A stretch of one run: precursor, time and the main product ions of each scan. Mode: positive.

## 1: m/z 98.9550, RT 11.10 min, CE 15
	90.2953 999

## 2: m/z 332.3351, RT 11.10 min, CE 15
	91.0468 290
	103.0474 147
	117.0633 369
	119.0791 999
	120.0833 197
	173.0824 261
	212.2328 193
	249.8245 247
	306.0928 125
	332.3309 172

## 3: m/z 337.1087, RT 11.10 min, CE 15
	131.0784 196
	174.9769 157
	178.9601 135
	188.0252 164
	223.8421 189
	258.2268 189
	297.1104 263
	303.2947 160
	333.1195 142
	337.1069 999

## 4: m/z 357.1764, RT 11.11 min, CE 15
	113.0547 480
	142.0813 839
	158.8843 466
	179.0334 999
	233.0806 438
	269.2505 495
	297.1042 423
	325.2072 648
	325.2194 965
	343.1593 545

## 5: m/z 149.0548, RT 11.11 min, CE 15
	77.0322 315
	105.0289 999
	129.0307 282
	134.9872 434

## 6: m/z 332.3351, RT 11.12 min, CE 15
	116.9277 373
	117.0646 879
	119.0795 963
	160.8604 292
	194.9603 382
	217.0657 298
	223.0750 547
	252.8594 323
	252.9921 273
	332.3362 999

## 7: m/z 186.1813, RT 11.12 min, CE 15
	59.0130 379
	60.0507 474
	117.0610 539
	118.9930 583
	119.0486 423
	119.0805 430
	130.9363 350
	138.0220 335
	145.8365 401
	186.1829 999

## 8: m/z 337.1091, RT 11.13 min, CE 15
	54.0758 429
	106.0491 445
	110.0890 523
	132.9601 999
	143.0827 585
	195.0584 351
	240.0958 780
	263.8802 336
	276.2058 320
	282.2791 336

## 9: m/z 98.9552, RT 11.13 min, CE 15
	57.9552 539
	60.4367 300
	77.5616 999

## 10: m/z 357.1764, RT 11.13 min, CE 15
	67.0479 741
	85.0198 573
	133.0849 834
	142.0816 817
	143.0844 716
	179.0317 691
	209.1192 556
	325.2146 999
	340.1899 573
	340.2366 598

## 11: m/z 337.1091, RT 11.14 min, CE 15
	119.0765 417
	123.9914 392
	173.1270 498
	177.0549 490
	211.0866 482
	235.8301 351
	240.8849 278
	283.0791 384
	290.8445 335
	337.1058 999

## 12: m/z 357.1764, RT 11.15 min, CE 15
	130.0562 462
	151.0712 386
	165.0342 538
	179.0291 999
	186.0947 455
	197.1186 393
	221.0874 434
	238.0984 393
	259.0125 517
	269.2434 482

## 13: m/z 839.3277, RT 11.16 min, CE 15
	271.9684 8
	387.8666 7
	588.2643 10
	663.3519 11
	688.3274 8
	693.7671 10
	702.3195 8
	767.5865 7
	768.3063 7
	839.3273 999

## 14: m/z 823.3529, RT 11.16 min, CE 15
	113.0527 15
	679.2924 16
	679.3047 26
	680.3006 13
	680.3202 10
	712.2994 13
	751.3268 162
	752.3303 72
	753.3400 21
	823.3529 999

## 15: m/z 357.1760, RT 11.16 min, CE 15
	118.9941 723
	138.0367 554
	151.1116 554
	195.0263 779
	254.1476 639
	271.1628 554
	319.1718 977
	322.7334 610
	325.2123 999
	330.3358 789

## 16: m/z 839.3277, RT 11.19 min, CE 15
	193.0943 15
	273.0414 12
	511.0579 13
	527.8373 10
	650.2464 11
	727.5454 13
	767.2899 22
	767.3021 12
	771.9557 16
	839.3278 999

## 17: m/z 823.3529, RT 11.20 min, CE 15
	113.0511 26
	679.3049 57
	711.2836 26
	711.2990 15
	751.3105 29
	751.3257 106
	752.3311 57
	776.2335 14
	779.1927 16
	823.3536 999

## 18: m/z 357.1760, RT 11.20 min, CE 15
	104.9094 603
	179.0286 999
	181.0292 622
	195.0209 754
	196.0211 509
	233.0810 584
	245.1486 735
	315.1224 584
	324.3713 603
	325.2132 999

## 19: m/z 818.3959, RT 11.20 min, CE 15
	113.0541 999
	173.0923 371
	700.1774 103
	729.3339 119
	729.3452 145
	730.3461 91
	783.3629 278
	784.3671 84
	785.3649 100
	818.3994 574

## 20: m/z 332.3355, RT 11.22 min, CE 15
	91.0475 138
	91.0502 59
	136.9944 17
	160.8588 17
	230.8860 13
	232.8305 32
	240.2673 342
	241.2737 76
	263.1286 13
	332.3345 999

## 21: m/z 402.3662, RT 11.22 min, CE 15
	283.2648 999
	284.2669 193
	402.3665 128

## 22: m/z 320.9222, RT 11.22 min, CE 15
	98.9784 999
	99.0484 251
	131.0780 604
	153.0691 305
	160.0753 267
	191.0858 211
	226.7855 436
	229.0958 211
	260.8466 258
	279.1537 258

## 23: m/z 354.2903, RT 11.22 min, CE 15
	59.0412 401
	84.0448 473
	87.0382 421
	89.0518 363
	162.9952 605
	164.8670 999
	170.0947 342
	180.0323 427
	241.1207 375
	337.1145 500

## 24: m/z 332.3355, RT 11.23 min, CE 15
	91.0475 212
	159.0733 13
	188.0600 15
	240.2675 445
	241.2706 49
	242.2749 15
	262.0671 18
	317.1068 18
	318.3668 20
	332.3354 999

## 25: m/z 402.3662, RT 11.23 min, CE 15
	283.2641 999
	284.2676 223
	402.3641 71

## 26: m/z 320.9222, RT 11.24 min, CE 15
	98.9787 999
	129.0636 121
	131.0793 125
	145.0591 102
	156.8713 128
	172.0702 118
	173.0814 172
	177.1594 102
	201.0443 102
	206.1147 130

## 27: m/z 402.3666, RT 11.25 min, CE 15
	283.2648 999
	284.2675 143
	285.2688 23
	402.3667 114

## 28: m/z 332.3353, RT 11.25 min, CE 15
	69.0623 21
	91.0467 102
	146.8647 35
	240.2685 289
	241.2725 71
	262.1161 29
	264.1524 25
	322.9985 25
	327.6886 21
	332.3358 999

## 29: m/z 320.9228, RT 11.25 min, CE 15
	93.0684 477
	98.9773 457
	117.0633 486
	131.0798 999
	132.0834 634
	153.0875 740
	158.1015 514
	218.0921 427
	278.1556 458
	281.1595 433

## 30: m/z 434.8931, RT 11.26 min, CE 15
	80.9648 132
	98.9780 999
	100.9803 89
	181.0582 95
	210.9562 231
	227.2007 93
	249.0078 131
	355.1467 98
	395.0763 91
	419.3260 228

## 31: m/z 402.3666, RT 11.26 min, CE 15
	283.2651 999
	284.2679 221
	402.3661 156

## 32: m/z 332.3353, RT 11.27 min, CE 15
	91.0483 115
	92.0525 90
	116.8745 47
	147.1150 48
	224.0435 50
	240.2675 499
	241.2735 114
	244.1520 60
	328.1278 72
	332.3337 999

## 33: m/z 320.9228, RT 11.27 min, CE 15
	91.0459 818
	131.0823 595
	131.9675 676
	143.0456 494
	151.1051 585
	153.8663 616
	174.8587 504
	216.8940 999
	250.1757 525
	304.1728 767

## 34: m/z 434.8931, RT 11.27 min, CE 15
	98.9775 999
	178.9629 86
	250.1909 111
	274.1874 149
	296.0810 113
	316.2136 149
	339.7509 122
	383.0890 82
	393.2544 130
	405.2468 82

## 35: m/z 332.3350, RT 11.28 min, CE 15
	73.0224 133
	91.0495 280
	98.9795 75
	129.0637 81
	136.8343 84
	150.9269 93
	188.8589 78
	240.2677 267
	300.1634 118
	332.3338 999

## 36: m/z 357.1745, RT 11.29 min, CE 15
	151.0836 735
	166.0731 517
	179.0320 999
	185.1273 792
	243.1384 574
	283.2662 562
	325.2161 861
	326.2183 505
	330.1230 448
	343.2363 746

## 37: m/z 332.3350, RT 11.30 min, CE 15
	91.0487 447
	157.1001 135
	175.1075 114
	210.0274 261
	227.0895 101
	232.8294 96
	240.2683 181
	254.9218 142
	295.1660 103
	332.3326 999

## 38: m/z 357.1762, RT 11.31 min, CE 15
	96.8665 408
	128.0593 401
	142.1182 673
	190.0974 387
	195.0269 999
	211.1314 394
	221.0571 449
	243.2730 415
	253.1103 476
	256.1728 489

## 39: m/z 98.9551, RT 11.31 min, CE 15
	53.6229 260
	56.0333 999
	65.0905 753

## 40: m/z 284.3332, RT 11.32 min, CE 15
	115.0486 34
	118.9886 31
	129.0647 41
	141.1561 30
	157.0832 40
	179.0302 25
	184.1074 54
	239.0055 27
	241.0694 55
	284.3335 999

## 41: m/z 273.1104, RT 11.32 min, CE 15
	75.0175 296
	128.8754 330
	135.9846 423
	147.0858 390
	179.0780 381
	195.0314 626
	215.0852 999
	217.0654 406
	242.1279 330
	250.7375 483

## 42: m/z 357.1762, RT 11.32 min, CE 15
	102.0470 417
	120.0474 505
	121.0086 428
	143.0825 549
	175.0147 779
	179.0317 999
	181.8756 560
	184.1296 549
	216.9968 516
	255.0650 461

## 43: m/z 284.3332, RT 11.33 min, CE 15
	71.0806 18
	151.0202 22
	157.0946 18
	167.0754 24
	169.0838 21
	194.0486 27
	217.1513 18
	265.1961 20
	267.9987 19
	284.3326 999

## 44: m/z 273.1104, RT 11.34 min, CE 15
	93.0640 999
	180.0933 799
	189.1630 529
	195.0266 529
	202.0415 799
	212.0789 564
	222.0782 717
	233.0930 588
	243.1591 811
	255.1141 705

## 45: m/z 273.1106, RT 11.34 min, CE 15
	118.9940 999
	128.0593 663
	131.0790 647
	153.8364 524
	173.1054 679
	176.8125 475
	246.7999 434
	248.2069 663
	254.1547 491
	255.1128 704

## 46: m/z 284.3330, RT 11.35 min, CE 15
	115.0492 23
	157.0833 30
	159.0751 23
	170.0936 59
	171.9603 24
	174.8568 31
	184.0296 23
	201.1292 42
	269.1941 27
	284.3325 999

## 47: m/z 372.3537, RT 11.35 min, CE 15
	118.9922 81
	121.0061 57
	179.0303 154
	180.0322 39
	195.0249 46
	197.0429 54
	255.0665 58
	283.2639 999
	284.2690 132
	372.3541 272

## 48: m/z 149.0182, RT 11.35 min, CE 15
	65.0302 365
	91.0468 135
	93.0270 264
	95.0780 146
	109.9637 163
	121.0205 111
	122.0252 208
	131.0247 129
	133.0066 191
	149.0162 999

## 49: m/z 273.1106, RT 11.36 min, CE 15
	128.0605 859
	132.9084 739
	133.0591 470
	136.0798 390
	162.0297 509
	166.0740 480
	171.1158 999
	180.0745 380
	196.0309 470
	255.2150 420

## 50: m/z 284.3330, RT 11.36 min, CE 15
	142.0585 35
	145.0617 45
	145.0974 45
	174.8556 72
	176.8522 35
	179.0288 53
	192.8703 56
	210.0447 45
	213.0354 97
	284.3324 999

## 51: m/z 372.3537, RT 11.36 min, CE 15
	75.0193 45
	118.9931 91
	121.0074 42
	179.0309 271
	180.0323 58
	195.0277 56
	283.2641 999
	284.2706 135
	285.2697 43
	372.3497 86

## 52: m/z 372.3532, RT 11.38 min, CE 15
	118.9924 198
	121.0081 116
	179.0308 510
	195.0260 225
	197.0398 96
	237.0758 140
	283.2642 999
	284.2668 297
	339.1660 99
	372.3559 108

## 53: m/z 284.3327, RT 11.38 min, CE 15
	105.0628 55
	143.0771 46
	152.0228 85
	190.9574 49
	195.0325 85
	213.0350 85
	244.0882 48
	251.0899 86
	252.9435 51
	284.3340 999

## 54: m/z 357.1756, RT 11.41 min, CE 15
	101.0523 536
	116.1131 442
	142.0791 999
	157.0246 599
	179.0149 484
	179.0281 654
	204.2319 631
	223.0789 494
	251.0622 704
	255.1142 579

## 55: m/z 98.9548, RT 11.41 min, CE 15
	70.8645 488
	80.9664 999

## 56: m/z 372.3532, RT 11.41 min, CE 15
	91.0484 140
	118.9921 335
	137.0033 132
	179.0312 999
	180.0356 231
	195.0244 360
	195.0299 261
	255.0657 146
	283.2643 562
	284.2680 161

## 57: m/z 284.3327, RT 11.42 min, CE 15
	91.0464 126
	95.0779 140
	98.9565 142
	117.9550 188
	155.0783 293
	184.0319 162
	196.0250 188
	213.0362 447
	227.1780 184
	284.3346 999

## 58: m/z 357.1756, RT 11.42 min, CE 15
	123.1026 427
	142.0780 466
	150.9963 304
	160.8927 317
	179.0294 999
	195.0280 887
	197.0167 291
	254.2068 298
	255.0682 351
	255.1626 350

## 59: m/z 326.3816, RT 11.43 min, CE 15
	159.1180 6
	186.2183 101
	187.2222 20
	192.8997 8
	206.1989 9
	264.7710 7
	280.2513 9
	285.2006 9
	314.7189 9
	326.3820 999

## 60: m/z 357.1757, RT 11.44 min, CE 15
	86.0889 725
	123.0773 886
	159.0774 999
	179.0327 806
	186.0628 660
	217.1555 660
	251.1368 806
	281.7476 854
	340.3377 660
	344.2452 741

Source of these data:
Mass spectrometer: Waters SYNAPT G2-S
